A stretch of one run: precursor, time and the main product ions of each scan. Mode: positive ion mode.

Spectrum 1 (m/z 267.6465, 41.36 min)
259.1440   38; 248.1665   24; 242.9450   21; 240.0953   68; 231.9411   21; 226.0173   32; 198.9678   24; 194.1339   21; 184.0728   100; 181.9711   17; 180.9585   34; 179.9976   22; 167.0400   18; 166.9422   18; 163.9619   30; 162.9499   67; 145.0193   20; 125.0064   56; 112.9937   25; 104.1062   49

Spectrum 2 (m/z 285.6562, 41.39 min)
277.2477   27; 277.1523   69; 270.9183   34; 269.9258   20; 268.1513   86; 267.7859   19; 258.0282   30; 251.9045   18; 244.0258   30; 240.0906   21; 240.0316   23; 226.0154   21; 210.9673   46; 192.9547   35; 184.0737   100; 180.9566   24; 163.0203   28; 162.9482   44; 158.9819   22; 154.9382   18; 112.9919   51; 104.1075   40

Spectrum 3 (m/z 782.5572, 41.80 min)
779.5178   5; 741.1996   5; 650.7698   5; 601.4913   3; 600.5114   7; 599.6026   6; 599.5016   12; 578.5300   6; 577.5162   9; 560.7418   5; 504.3431   3; 467.2545   6; 265.2533   5; 239.2275   3; 185.0730   14; 184.0751   100; 146.9820   10; 125.0038   4; 121.1029   3

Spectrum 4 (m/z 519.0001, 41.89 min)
507.4977   2; 507.4644   2; 504.3322   3; 500.8230   2; 498.4987   5; 492.9644   3; 474.8292   2; 460.2853   2; 448.2469   3; 434.2773   2; 380.2577   3; 371.2151   2; 339.2895   2; 313.2822   2; 185.0751   10; 184.0741   100; 125.0008   7; 109.1439   3; 104.1042   3

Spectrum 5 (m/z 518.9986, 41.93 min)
517.3040   8; 508.9252   9; 507.4964   8; 504.3556   5; 498.4997   10; 495.8251   7; 468.8553   7; 458.4355   8; 404.8383   8; 348.3549   8; 337.1510   7; 185.0820   10; 184.0735   100

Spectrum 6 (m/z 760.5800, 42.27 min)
760.5845   19; 711.7143   2; 695.2200   2; 655.1763   2; 497.3581   2; 185.0777   8; 184.0746   100; 124.9991   3

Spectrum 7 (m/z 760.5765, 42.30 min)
760.5874   65; 758.6688   5; 758.5671   12; 757.5425   6; 756.5305   7; 741.7962   6; 720.1931   6; 577.5327   6; 496.3559   8; 420.3210   6; 185.0709   10; 184.0733   100; 125.0023   9

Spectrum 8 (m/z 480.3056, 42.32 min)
480.3044   42; 463.3046   8; 462.2971   24; 437.7677   7; 430.8464   7; 420.2557   7; 417.8279   7; 384.8805   7; 342.2528   7; 340.2852   37; 339.2897   100; 316.9746   7; 309.3034   10; 308.2922   34; 299.9054   8; 265.2503   10; 254.9458   7; 191.1796   9; 155.0115   8; 121.0955   10; 109.1062   10; 95.0863   7

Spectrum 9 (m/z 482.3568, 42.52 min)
482.3623   100; 480.3298   3; 480.2832   4; 479.8110   4; 464.7524   4; 458.2860   5; 457.7852   3; 421.2194   4; 414.8875   3; 404.9025   4; 367.3311   4; 339.2889   4; 192.9654   4; 185.0810   3; 184.0753   21; 183.8539   4; 166.0681   9; 158.9375   4; 124.9990   4; 124.9351   3; 105.1072   4; 104.1092   20

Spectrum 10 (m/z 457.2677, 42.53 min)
455.7281   14; 451.1878   12; 436.8826   13; 436.7589   13; 435.7506   12; 430.8864   16; 418.8603   13; 417.2361   100; 409.8020   14; 400.2274   14; 399.2412   26; 364.9772   14; 359.8750   12; 337.2676   18; 300.9052   14; 299.8922   14; 266.2887   26; 228.9874   13; 210.9706   16; 176.9939   16; 122.0565   16; 120.9633   12

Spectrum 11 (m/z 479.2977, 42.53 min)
479.3040   38; 477.3315   20; 476.7475   20; 476.3200   16; 476.2472   18; 461.8604   18; 458.8317   19; 458.2779   17; 457.7882   25; 437.1282   17; 432.8435   22; 430.3170   17; 421.2090   44; 364.4219   18; 339.2895   18; 270.2743   18; 266.2931   14; 185.0677   15; 184.0735   84; 166.0691   18; 125.0024   25; 104.1075   100

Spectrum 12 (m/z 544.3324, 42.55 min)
544.3334   100; 542.3088   9; 507.9971   8; 507.5301   9; 507.4948   8; 498.9978   10; 498.4936   16; 498.2237   15; 488.2463   8; 486.2686   14; 485.2585   26; 483.1880   11; 483.1567   12; 361.1352   12; 356.2139   9; 340.2896   11; 339.2851   30; 247.0907   9; 200.9999   9; 146.9829   8; 140.9331   8; 104.1079   13

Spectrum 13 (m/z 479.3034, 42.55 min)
476.8147   17; 476.2385   12; 458.2850   15; 457.7779   29; 456.3100   17; 450.8183   17; 432.8359   12; 432.7747   17; 430.1317   16; 421.2145   23; 405.2748   19; 339.2819   14; 266.2888   21; 185.0766   11; 184.0718   100; 167.9806   36; 154.9438   12; 125.0007   39; 104.1049   66

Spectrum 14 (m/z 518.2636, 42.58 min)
507.4820   8; 504.3477   20; 498.4962   8; 477.2519   7; 476.2367   25; 469.2213   7; 451.2045   10; 445.2755   8; 435.1765   6; 433.2130   10; 424.8429   4; 378.3343   5; 339.2892   7; 308.2749   6; 228.0099   6; 210.9728   7; 199.9625   7; 184.0725   100; 180.9539   6; 124.9938   8; 107.0869   6; 104.1071   17

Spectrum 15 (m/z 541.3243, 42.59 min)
539.2252   18; 521.2449   11; 519.0059   10; 518.2662   24; 507.5009   32; 504.3534   15; 499.2257   10; 498.4911   23; 498.2220   13; 489.5179   17; 486.2679   32; 485.2678   100; 483.1837   20; 457.8438   17; 433.2167   18; 361.2782   17; 274.0986   15; 185.0770   15; 104.1092   75

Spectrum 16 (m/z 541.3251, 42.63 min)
541.3269   16; 522.3027   19; 509.9924   33; 507.5047   30; 500.9885   19; 498.9958   18; 498.4876   40; 491.9365   18; 486.2678   21; 485.2663   100; 481.1354   19; 408.8046   18; 397.7733   21; 390.0394   18; 359.8630   18; 353.3678   19; 339.2866   52; 330.8870   21; 263.8770   22; 146.9758   36; 123.1220   22; 104.1049   40

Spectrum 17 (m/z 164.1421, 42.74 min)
164.1442   100; 162.1106   5; 154.9600   8; 150.1222   8; 149.1194   50; 149.0868   7; 148.1087   18; 147.0925   15; 136.1059   16; 135.1032   37; 134.0959   40; 133.9782   20; 124.9698   6; 122.9985   7; 120.0769   24; 119.0704   7; 114.1433   7; 106.9037   16; 93.0675   7

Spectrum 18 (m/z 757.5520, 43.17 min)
757.5510   5; 754.5964   2; 754.5045   2; 185.0719   6; 184.0741   100; 124.9980   3

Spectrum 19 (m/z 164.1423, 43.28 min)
164.1444   100; 150.1249   10; 149.1192   58; 148.1331   7; 148.1107   20; 147.9236   8; 147.0852   8; 142.9894   7; 135.1043   44; 134.9461   8; 134.0973   53; 132.9924   7; 122.0850   7; 121.0854   5; 120.0803   8; 115.9686   6; 107.0718   5; 106.9112   9; 76.0652   7

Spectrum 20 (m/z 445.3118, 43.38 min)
445.3105   100; 426.8268   7; 426.3240   5; 424.8455   7; 414.8575   6; 399.7676   7; 394.1946   9; 392.1192   8; 379.8454   6; 339.2103   11; 337.1869   6; 321.2003   10; 313.2026   5; 309.9034   7; 295.2021   6; 236.9218   8

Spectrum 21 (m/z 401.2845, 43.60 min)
401.2838   100; 359.2905   8; 357.2376   10; 348.9152   9; 340.2238   7; 339.2215   18; 332.9383   6; 331.2122   7; 322.2078   5; 321.2044   7; 317.1906   5; 313.1990   15; 303.1071   6; 295.1915   6; 262.8441   8; 222.0251   5; 192.1348   8; 181.0849   8; 136.9371   5

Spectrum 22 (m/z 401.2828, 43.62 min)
401.2874   100; 399.7680   9; 382.8127   9; 357.2275   10; 340.2285   16; 339.2162   26; 337.2154   12; 332.2174   8; 331.2090   14; 323.2085   7; 322.2408   11; 322.2143   9; 321.2090   17; 313.2141   20; 294.8649   8; 232.7327   8; 180.9525   7; 163.9188   8; 125.0671   7; 125.0056   14; 119.0149   7; 90.9810   9

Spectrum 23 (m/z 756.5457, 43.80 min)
756.5475   4; 754.5146   3; 185.0780   4; 184.0742   100; 125.0003   3

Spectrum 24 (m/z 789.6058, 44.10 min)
787.6281   19; 787.5892   14; 786.5978   33; 785.5846   11; 715.8934   7; 605.5363   7; 602.5161   6; 186.0778   5; 185.0811   16; 184.0733   100; 124.9994   13; 98.9952   5

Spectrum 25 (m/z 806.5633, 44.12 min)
806.5637   20; 747.4790   6; 722.6833   4; 662.7383   6; 625.5195   5; 624.5024   5; 623.5098   9; 601.5481   4; 601.4990   4; 600.9277   6; 465.2422   4; 321.8500   5; 185.0771   9; 184.0737   100; 147.0011   4; 146.9794   12; 125.0007   8

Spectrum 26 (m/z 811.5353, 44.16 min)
811.5367   35; 809.5854   5; 808.6066   8; 755.6682   3; 749.5062   3; 720.4596   4; 674.8006   5; 628.5233   6; 627.5369   5; 625.4943   5; 625.4841   3; 342.3078   3; 341.3020   5; 186.0823   5; 185.0760   8; 184.0746   100; 166.0558   4; 146.9812   4; 125.0094   3; 104.1093   4

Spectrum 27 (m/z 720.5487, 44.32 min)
720.5447   25; 718.5436   6; 652.6838   5; 577.5327   4; 576.4933   3; 558.7404   3; 522.7762   4; 185.0791   7; 184.0733   100; 184.0406   5; 166.8770   6; 125.0004   8

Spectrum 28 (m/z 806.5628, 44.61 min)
804.5852   5; 804.5293   5; 748.5177   5; 747.5208   4; 708.7026   6; 623.4923   8; 602.5220   7; 601.5210   4; 465.2271   5; 404.2340   6; 185.0784   12; 184.0745   100; 146.9819   8; 124.9996   7

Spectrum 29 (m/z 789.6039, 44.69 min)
787.6079   23; 786.6000   25; 785.5963   22; 724.4875   6; 723.4777   9; 705.6746   7; 603.5320   8; 186.0765   8; 185.0714   17; 184.0738   100; 170.9521   8

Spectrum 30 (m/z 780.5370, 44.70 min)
780.5266   7; 778.6005   4; 778.5223   10; 723.4634   4; 600.5141   9; 599.4890   4; 578.4968   5; 577.5048   11; 390.3263   5; 337.2937   6; 184.8141   5; 184.0745   100; 160.1355   7; 146.9809   9

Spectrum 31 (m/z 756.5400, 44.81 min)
754.5488   4; 186.0867   3; 185.0747   4; 184.0736   100; 166.0602   3; 125.0063   3; 104.1263   2

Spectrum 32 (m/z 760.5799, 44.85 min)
760.5851   18; 185.0742   6; 184.0744   100; 125.0010   2

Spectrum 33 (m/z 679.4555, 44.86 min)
679.4566   100; 616.7611   3; 614.7614   4; 489.3414   4; 292.1748   5

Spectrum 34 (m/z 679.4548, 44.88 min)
679.4592   100; 123.1107   4

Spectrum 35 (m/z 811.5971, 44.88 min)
809.5840   8; 808.5877   23; 807.5724   7; 627.5208   7; 626.5151   4; 625.5014   5; 185.0751   14; 184.0732   100

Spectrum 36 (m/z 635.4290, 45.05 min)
635.4333   100; 575.7538   4; 552.8425   5; 484.7891   3

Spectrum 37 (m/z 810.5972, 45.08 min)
810.5986   20; 808.5826   14; 807.5683   7; 806.5480   10; 629.5307   6; 625.5355   8; 624.4908   6; 604.5249   8; 601.5175   8; 544.7330   7; 185.0755   6; 185.0688   10; 184.0714   100; 146.9765   7; 124.9963   5

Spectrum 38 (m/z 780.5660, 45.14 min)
778.5348   2; 776.5577   2; 723.4993   3; 668.1849   3; 599.4929   3; 595.4882   3; 578.5255   3; 577.5157   2; 502.3168   2; 478.3363   4; 390.2850   3; 389.3086   3; 186.0805   2; 185.0767   4; 184.0729   100; 146.9802   10; 124.9984   4

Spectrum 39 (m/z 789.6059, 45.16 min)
789.6078   6; 787.5974   10; 787.5508   7; 787.4349   9; 786.5895   18; 785.5993   9; 606.5603   6; 603.6602   5; 603.5397   5; 184.0736   100

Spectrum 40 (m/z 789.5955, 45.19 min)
787.6631   9; 787.6102   22; 787.4412   4; 786.5911   23; 785.5884   20; 722.6786   4; 603.5546   6; 185.0744   6; 184.0719   100; 165.1631   6; 125.0019   14

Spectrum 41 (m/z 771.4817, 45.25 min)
771.4844   100; 769.9529   3; 769.6210   5; 768.6542   5; 768.5414   5; 727.5957   4; 629.5573   3; 628.5280   3; 604.7891   4; 593.4183   4; 192.1376   4; 185.0757   11; 184.0736   86; 183.9428   4

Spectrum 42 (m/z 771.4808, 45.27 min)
771.4867   100; 769.5679   8; 768.5534   3; 760.5664   3; 707.7453   5; 185.0865   3; 184.0738   39

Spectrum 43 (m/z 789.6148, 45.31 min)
789.6262   9; 787.6024   15; 787.5890   6; 787.4357   8; 786.6067   30; 785.5912   8; 758.5129   6; 732.1778   6; 603.5140   4; 210.1599   5; 186.0788   5; 185.0801   15; 184.0735   100; 124.9988   4; 104.1096   5; 98.9836   6

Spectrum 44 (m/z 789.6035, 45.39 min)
787.6008   18; 786.6013   21; 785.5770   16; 707.1110   6; 605.5286   4; 604.5368   6; 352.2967   5; 186.0790   4; 185.0782   17; 184.0740   100; 125.0049   5

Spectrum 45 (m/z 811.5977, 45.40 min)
809.5876   14; 808.5869   21; 807.5780   8; 627.5195   5; 624.4948   5; 186.0830   7; 185.0816   12; 184.0729   100; 146.9798   6

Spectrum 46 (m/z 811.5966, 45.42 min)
811.5889   41; 809.5743   23; 808.5834   21; 807.5538   5; 629.5409   6; 627.5459   10; 455.8254   9; 186.0704   6; 185.0737   11; 184.0733   100; 133.1025   7

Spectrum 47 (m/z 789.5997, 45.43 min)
787.6036   17; 787.4715   6; 786.5883   26; 786.0652   6; 785.5701   15; 603.5381   10; 185.0759   22; 184.0733   100; 124.9975   6

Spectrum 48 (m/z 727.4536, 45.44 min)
727.4622   100; 691.9202   4; 687.7135   3; 587.5256   3; 390.2849   3; 339.2866   5; 335.2773   4; 185.0796   3; 184.0759   19; 183.0972   3

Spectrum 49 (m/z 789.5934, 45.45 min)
787.5850   20; 786.5944   25; 785.5792   15; 733.5364   4; 628.7603   6; 604.5507   4; 603.5313   10; 220.1769   6; 186.0778   7; 185.0762   8; 184.0734   100; 124.9974   5

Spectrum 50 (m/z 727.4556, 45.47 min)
727.4565   100; 725.4913   4; 725.4331   5; 723.9457   3; 701.8604   3; 654.7134   3; 576.7346   2; 534.7886   3; 390.2667   4; 339.2892   5; 303.1393   3; 185.0836   4; 184.0728   28; 121.1038   2

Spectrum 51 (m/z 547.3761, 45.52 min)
547.3802   100; 545.5155   3; 545.2875   3; 474.4294   4; 472.4086   3; 442.0843   3; 426.8382   2; 389.0733   3; 341.3083   4; 220.0264   3; 194.0633   3; 193.0536   2; 123.1180   2

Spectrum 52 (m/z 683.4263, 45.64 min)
683.4340   100; 680.4517   2; 679.9512   2; 546.3522   3; 435.2118   2; 341.3157   2

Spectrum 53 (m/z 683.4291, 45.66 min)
683.4322   100; 680.4573   3; 679.9647   2; 641.0510   2; 597.3339   3; 466.8041   2; 427.8459   3; 367.1996   2; 227.1207   2; 184.0733   2; 159.1406   3

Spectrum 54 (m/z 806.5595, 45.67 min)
806.5622   35; 804.5604   3; 803.5674   4; 802.5487   3; 785.6392   4; 772.7002   6; 625.5208   4; 623.5240   7; 185.0792   12; 184.0728   100; 146.9835   11

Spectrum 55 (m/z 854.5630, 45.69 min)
854.5696   12; 852.6849   7; 852.5542   8; 851.6891   8; 850.6644   8; 794.4794   6; 770.7065   5; 723.4863   6; 710.6637   8; 669.4827   10; 184.0736   100; 146.9852   22; 125.0023   7

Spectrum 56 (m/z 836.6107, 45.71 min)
836.6214   12; 834.5923   14; 834.4778   6; 833.6163   9; 832.5538   5; 809.4998   8; 778.6633   6; 774.4906   6; 651.5188   9; 650.4993   6; 562.8241   9; 496.3637   7; 341.3047   5; 185.0777   21; 184.0746   100; 146.9877   8; 124.0282   9

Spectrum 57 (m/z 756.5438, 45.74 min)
756.5522   6; 754.5208   5; 496.3341   2; 185.0754   7; 184.0746   100; 135.9157   2; 125.0017   2

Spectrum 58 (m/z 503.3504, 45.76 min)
503.3560   100; 442.8542   2; 433.2064   2; 420.8004   2; 390.8485   4; 372.8935   1; 324.8614   3; 322.8688   5; 306.8551   2; 300.8907   5; 127.0353   2

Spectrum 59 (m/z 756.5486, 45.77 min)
756.5587   5; 754.5322   11; 708.8204   3; 663.6816   2; 484.2541   3; 185.0749   9; 184.0748   100; 184.0222   2; 181.0076   3; 125.0025   4; 104.1070   3

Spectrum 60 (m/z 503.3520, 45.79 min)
503.3560   100; 471.5756   3; 421.8195   2; 420.8066   3; 370.3780   3; 362.3032   3; 322.8591   2; 301.8848   2; 188.1133   3

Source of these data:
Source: Homo sapiens
Instrument: maXis
Study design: Metabolomics of human cystic fibrosis lung tissue samples analysed by mass spectrometry.
Clinical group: cystic fibrosis
Method: maXis instrument
Material: lung tissue
Project: CysticFibrosis LungTissue
Tags: Cysticn Fibrosis, lung
MassIVE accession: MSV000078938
